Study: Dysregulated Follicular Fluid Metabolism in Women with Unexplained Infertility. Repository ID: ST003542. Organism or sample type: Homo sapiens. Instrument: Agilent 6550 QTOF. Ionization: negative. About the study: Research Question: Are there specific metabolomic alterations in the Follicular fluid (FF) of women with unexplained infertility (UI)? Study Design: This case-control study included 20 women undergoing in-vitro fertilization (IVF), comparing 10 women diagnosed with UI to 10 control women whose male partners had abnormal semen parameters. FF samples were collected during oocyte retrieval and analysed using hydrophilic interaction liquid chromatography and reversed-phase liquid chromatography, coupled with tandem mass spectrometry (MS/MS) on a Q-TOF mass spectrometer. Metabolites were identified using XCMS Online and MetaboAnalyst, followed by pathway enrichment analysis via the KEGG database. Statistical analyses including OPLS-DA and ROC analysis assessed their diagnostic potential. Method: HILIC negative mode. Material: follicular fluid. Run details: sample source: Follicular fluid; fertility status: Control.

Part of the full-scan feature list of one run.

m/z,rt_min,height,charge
180.9211,19.31,5.9e2,-
226.9260,19.31,5.6e2,-
320.8495,19.31,5.6e2,-
216.8973,19.31,5.2e2,-
371.9045,19.34,5.2e2,-
102.9499,19.34,4.8e2,-
294.8848,19.34,4.7e2,-
292.8373,19.34,4.5e2,-
196.9434,19.34,3.9e2,-
303.0509,19.36,9.2e2,-
242.9467,19.36,5.5e2,-
248.9087,19.36,4.2e2,-
231.8655,19.40,6.8e2,-
189.8705,19.40,6.5e2,-
165.9018,19.40,6.5e2,-
318.8497,19.40,6.3e2,-
193.8597,19.40,5.6e2,-
234.8329,19.40,5.4e2,-
415.6452,19.40,5.3e2,-
416.6084,19.40,5.0e2,-
263.8412,19.41,8.2e2,-
216.9252,19.41,7.8e2,-
254.9869,19.41,5.6e2,-
222.8077,19.41,3.5e2,-
116.0353,19.43,8.1e2,-
163.9402,19.43,6.5e2,-
160.8996,19.45,7.2e2,-
167.8364,19.45,6.8e2,-
250.8595,19.45,6.7e2,-
180.9002,19.45,5.6e2,-
256.7794,19.46,5.9e2,-
128.8780,19.46,4.5e2,-
110.9082,19.46,3.6e2,-
299.8146,19.46,3.1e2,-
100.9107,19.48,6.1e2,-
126.8819,19.48,5.9e2,-
206.9735,19.48,5.5e2,-
337.9039,19.48,5.4e2,-
308.7570,19.48,4.3e2,-
204.8886,19.48,4.3e2,-
261.8461,19.48,4.2e2,-
200.8541,19.48,4.2e2,-
634.0876,19.48,2.7e2,-
215.8672,19.50,8.6e2,-
187.8730,19.50,7.5e2,-
165.8414,19.50,7.0e2,-
140.9173,19.50,5.7e2,-
170.9870,19.51,5.8e2,-
220.8078,19.51,5.8e2,-
318.8531,19.51,5.1e2,-
343.0699,19.51,4.6e2,-
121.0282,19.51,3.6e2,-
140.8664,19.53,5.5e2,-
225.8294,19.53,3.7e2,-
305.0484,19.53,3.1e2,-
365.0521,19.55,6.3e2,-
225.8968,19.55,6.2e2,-
171.0072,19.55,5.1e2,-
113.0236,19.55,4.0e2,-
203.0783,19.56,8.8e2,-
316.8731,19.56,6.9e2,-
317.8248,19.56,5.0e2,-
274.8870,19.56,3.7e2,-
266.8283,19.56,3.6e2,-
330.8726,19.56,3.5e2,-
311.8818,19.60,8.2e2,-
415.6417,19.60,6.6e2,-
137.8980,19.60,5.1e2,-
248.9083,19.60,4.6e2,-
365.0460,19.60,4.5e2,-
301.8270,19.60,3.4e2,-
243.9599,19.60,3.2e2,-
299.9529,19.60,2.8e2,-
256.8199,19.62,7.9e2,-
296.9800,19.62,4.8e2,-
163.0031,19.62,4.5e2,-
292.8323,19.62,4.4e2,-
611.1444,19.62,4.1e2,-
201.8792,19.62,4.0e2,-
126.8792,19.62,3.4e2,-
176.9322,19.63,8.4e2,-
222.8395,19.63,8.2e2,-
281.8511,19.63,6.0e2,-
256.9542,19.63,4.9e2,-
294.8360,19.63,4.8e2,-
250.8497,19.63,3.9e2,-
230.8433,19.65,7.5e2,-
176.9604,19.65,7.0e2,-
202.9179,19.65,4.1e2,-
189.8704,19.65,3.4e2,-
306.0754,19.67,5.4e2,-
320.8469,19.67,5.3e2,-
161.9254,19.68,7.2e2,-
258.8174,19.68,5.5e2,-
172.8893,19.68,5.3e2,-
241.8913,19.68,5.1e2,-
193.8589,19.68,5.0e2,-
261.8096,19.68,4.8e2,-
417.6447,19.68,4.5e2,-
209.9975,19.68,3.0e2,-
278.9172,19.70,7.6e2,-
254.9895,19.70,6.2e2,-
210.9507,19.70,6.2e2,-
276.8225,19.70,5.6e2,-
267.8484,19.70,4.6e2,-
216.9284,19.72,8.4e2,-
315.8333,19.72,6.2e2,-
228.9591,19.72,5.0e2,-
272.8410,19.72,4.2e2,-
554.1227,19.72,4.0e2,-
150.9477,19.72,3.9e2,-
254.7771,19.72,3.8e2,-
136.9314,19.72,3.1e2,-
200.9189,19.73,5.7e2,-
192.8863,19.73,5.5e2,-
373.9001,19.73,4.2e2,-
208.9149,19.75,8.1e2,-
235.9251,19.75,7.8e2,-
158.8940,19.75,6.7e2,-
170.9882,19.75,6.4e2,-
154.9726,19.75,6.3e2,-
316.8776,19.75,5.5e2,-
283.2647,19.75,4.9e2,-
416.6087,19.75,4.8e2,-
247.0427,19.75,4.3e2,-
634.0878,19.75,3.2e2,-
143.8873,19.79,7.6e2,-
104.9265,19.79,6.8e2,-
102.9100,19.79,6.7e2,-
123.9004,19.79,5.7e2,-
314.8217,19.79,5.4e2,-
138.9193,19.79,5.1e2,-
190.8625,19.79,4.6e2,-
252.9880,19.79,4.2e2,-
176.0404,19.79,3.8e2,-
202.9159,19.79,3.5e2,-
294.8352,19.80,5.5e2,-
280.9155,19.80,4.7e2,-
190.9281,19.82,8.4e2,-
274.8284,19.82,6.9e2,-
255.2321,19.82,6.3e2,-
100.9125,19.82,5.1e2,-
148.8983,19.84,4.4e2,-
244.9110,19.84,3.0e2,-
164.9564,19.85,8.0e2,-
196.8926,19.85,5.3e2,-
296.8282,19.85,3.9e2,-
185.8780,19.87,9.8e2,-
310.8793,19.87,8.2e2,-
228.8492,19.87,7.7e2,-
218.8086,19.87,6.1e2,-
190.8586,19.87,5.4e2,-
102.9067,19.87,4.0e2,-
229.8736,19.89,9.7e2,-
234.8287,19.89,6.9e2,-
318.8492,19.89,6.2e2,-
150.9825,19.89,5.9e2,-
137.8985,19.89,5.3e2,-
292.8325,19.89,4.9e2,-
296.9763,19.89,2.7e2,-
310.8197,19.90,7.1e2,-
110.9392,19.90,6.9e2,-
179.8376,19.90,6.9e2,-
258.8200,19.90,5.1e2,-
304.9132,19.90,5.1e2,-
172.8910,19.90,5.1e2,-
317.0993,19.90,4.7e2,-
254.7812,19.90,4.2e2,-
182.8967,19.90,4.1e2,-
224.8425,19.90,2.5e2,-
231.8662,19.92,6.2e2,-
238.8795,19.92,5.1e2,-
320.8494,19.92,4.8e2,-
102.9461,19.92,4.4e2,-
133.0125,19.92,3.6e2,-
156.9529,19.92,3.2e2,-
163.0034,19.92,3.1e2,-
136.9140,19.94,6.4e2,-
138.9197,19.94,4.5e2,-
204.8872,19.94,4.3e2,-
337.9086,19.94,4.2e2,-
225.8299,19.94,4.1e2,-
158.9263,19.95,8.3e2,-
232.8342,19.95,7.6e2,-
193.8612,19.95,6.0e2,-
241.8916,19.95,4.5e2,-
248.9071,19.99,3.1e2,-
232.8384,20.01,8.2e2,-
208.9157,20.01,6.2e2,-
288.9465,20.01,4.7e2,-
153.9143,20.01,3.5e2,-
190.8910,20.02,7.0e2,-
140.8670,20.02,6.8e2,-
100.9131,20.02,6.1e2,-
128.8874,20.02,5.6e2,-
306.7582,20.02,4.7e2,-
203.8418,20.02,4.1e2,-
261.8144,20.02,4.0e2,-
296.9800,20.02,3.8e2,-
187.8733,20.04,9.0e2,-
